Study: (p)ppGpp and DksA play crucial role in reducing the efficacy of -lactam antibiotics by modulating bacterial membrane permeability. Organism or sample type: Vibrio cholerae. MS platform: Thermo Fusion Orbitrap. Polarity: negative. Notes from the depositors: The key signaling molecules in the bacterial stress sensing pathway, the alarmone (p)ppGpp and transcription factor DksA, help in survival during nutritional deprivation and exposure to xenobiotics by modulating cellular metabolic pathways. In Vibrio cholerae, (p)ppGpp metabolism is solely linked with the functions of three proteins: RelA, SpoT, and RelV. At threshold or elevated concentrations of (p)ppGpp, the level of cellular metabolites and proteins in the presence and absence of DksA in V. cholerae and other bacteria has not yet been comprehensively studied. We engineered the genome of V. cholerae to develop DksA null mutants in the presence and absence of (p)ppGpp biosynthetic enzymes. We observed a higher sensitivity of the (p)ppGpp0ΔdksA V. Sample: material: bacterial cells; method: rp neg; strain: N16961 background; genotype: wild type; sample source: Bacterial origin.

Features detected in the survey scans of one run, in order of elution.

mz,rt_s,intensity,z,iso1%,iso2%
143.0348,307,8.6e3,-,-,-
115.9205,309,3.4e4,-,-,-
323.0887,309,2.7e4,-,-,-
171.0121,309,1.8e4,-,-,-
306.9377,309,1.7e4,-,-,-
171.1026,309,5.9e3,-,-,-
68.9955,309,4.8e3,-,-,-
302.9911,309,4.7e3,-,-,-
110.9756,309,4.4e3,-,-,-
92.0097,309,4.4e3,-,-,-
169.0505,309,3.9e3,-,-,-
357.8730,309,3.3e3,-,-,-
240.9110,309,3.2e3,-,-,-
169.0869,309,3.2e3,-,-,-
76.0119,309,3.1e3,-,-,-
394.0617,311,2.0e4,-,-,-
157.0505,311,9.0e3,-,-,-
206.9866,311,8.5e3,-,-,-
285.0009,311,5.0e3,-,-,-
257.9549,311,4.5e3,-,-,-
146.0457,311,4.1e3,-,-,-
227.1402,313,2.0e4,-,-,-
90.9936,313,1.7e4,-,-,-
90.7731,313,6.2e3,-,-,-
163.8468,313,3.9e3,-,-,-
147.9407,313,3.7e3,-,-,-
91.2347,315,6.4e3,-,-,-
238.9371,315,4.5e3,-,-,-
111.0086,315,4.1e3,-,-,-
265.8774,315,3.1e3,-,-,-
428.8714,315,3.0e3,-,-,-
126.0195,315,2.9e3,-,-,-
246.9264,315,2.9e3,-,-,-
728.2289,316,2.4e4,-,-,-
300.1930,316,2.3e4,-,-,-
112.9999,316,9.9e3,-,-,-
243.8995,316,4.3e3,-,-,-
150.9987,316,4.1e3,-,-,-
101.9336,316,3.6e3,-,-,-
200.9981,316,2.7e3,-,-,-
96.9694,318,3.4e4,-,-,-
184.9159,318,4.3e3,-,-,-
174.8287,318,4.1e3,-,-,-
174.8649,318,3.1e3,-,-,-
203.8863,318,2.8e3,-,-,-
356.9199,318,2.7e3,-,-,-
443.8312,320,4.9e3,-,-,-
73.0293,320,4.9e3,-,-,-
141.0192,320,4.1e3,-,-,-
219.8626,320,4.1e3,-,-,-
188.9980,320,3.9e3,-,-,-
192.9326,320,3.3e3,-,-,-
192.9589,320,3.3e3,-,-,-
342.9479,320,3.3e3,-,-,-
146.9828,320,2.9e3,-,-,-
433.8372,320,2.7e3,-,-,-
403.5559,322,9.0e3,-,-,-
139.0399,322,5.2e3,-,-,-
370.8866,322,4.1e3,-,-,-
257.9548,322,3.9e3,-,-,-
361.8724,322,3.7e3,-,-,-
266.8508,322,2.8e3,-,-,-
196.0107,323,6.9e3,-,-,-
349.9123,323,4.2e3,-,-,-
263.9555,323,3.9e3,-,-,-
262.9118,323,3.1e3,-,-,-
235.8584,323,2.6e3,-,-,-
229.9374,325,4.9e3,-,-,-
104.9279,325,3.4e3,-,-,-
377.0055,325,3.0e3,-,-,-
323.9005,325,2.7e3,-,-,-
384.0423,327,7.1e3,-,-,-
176.9602,327,4.3e3,-,-,-
68.9955,327,3.3e3,-,-,-
186.9339,327,3.2e3,-,-,-
208.9365,329,6.2e3,-,-,-
195.8552,329,3.9e3,-,-,-
188.8614,329,3.4e3,-,-,-
181.0506,330,3.0e4,-,-,-
161.0818,330,2.0e4,-,-,-
367.0520,330,5.4e3,-,-,-
149.0030,330,4.4e3,-,-,-
515.2476,330,3.8e3,-,-,-
365.8887,330,3.7e3,-,-,-
254.9899,330,3.4e3,-,-,-
249.9640,330,3.4e3,-,-,-
191.0197,330,3.3e3,-,-,-
98.9557,330,3.1e3,-,-,-
261.1377,332,3.0e4,-,-,-
90.9927,332,2.2e4,-,-,-
726.2131,332,1.7e4,-,-,-
163.8973,332,4.1e3,-,-,-
297.9009,332,4.0e3,-,-,-
218.9634,332,3.6e3,-,-,-
243.9470,332,3.6e3,-,-,-
527.8721,332,3.1e3,-,-,-
112.9992,334,1.8e4,-,-,-
232.9350,334,4.5e3,-,-,-
135.0310,334,3.3e3,-,-,-
403.8788,334,3.2e3,-,-,-
